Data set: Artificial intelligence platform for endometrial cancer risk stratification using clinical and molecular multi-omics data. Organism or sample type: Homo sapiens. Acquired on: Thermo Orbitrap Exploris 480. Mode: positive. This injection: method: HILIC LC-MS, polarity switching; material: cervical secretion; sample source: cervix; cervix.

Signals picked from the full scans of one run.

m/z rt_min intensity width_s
280.264 0.58 1.0e8 5
482.405 0.58 5.5e7 3
263.237 0.58 2.9e7 5
254.248 0.58 2.1e7 4
396.332 0.58 2.0e7 3
496.420 0.58 1.6e7 3
292.227 0.58 1.3e7 9
465.379 0.58 1.2e7 3
510.436 0.58 7.7e6 3
310.238 0.58 6.0e6 3
629.266 0.58 5.6e6 3
293.212 0.58 5.5e6 7
485.347 0.58 5.0e6 3
226.217 0.58 4.2e6 4
382.280 0.58 3.6e6 3
171.149 0.59 3.3e7 3
468.389 0.59 3.0e7 3
351.274 0.59 2.0e7 3
368.301 0.59 1.9e7 3
454.373 0.59 1.2e7 3
320.256 0.59 9.2e6 5
596.509 0.59 7.8e6 3
115.075 0.59 7.7e6 5
451.363 0.59 6.0e6 2
283.175 0.59 5.4e6 4
271.152 0.59 5.0e6 4
244.227 0.59 4.1e6 3
660.353 0.59 3.9e6 3
123.080 0.59 3.5e6 11
224.187 0.59 3.2e6 3
255.207 0.60 5.6e7 3
546.400 0.60 3.8e7 3
440.358 0.60 3.6e7 3
540.447 0.60 2.4e7 3
352.307 0.60 1.8e7 3
228.196 0.60 1.6e7 5
423.331 0.60 9.8e6 3
554.462 0.60 8.6e6 3
558.421 0.60 7.3e6 3
175.148 0.60 4.8e6 5
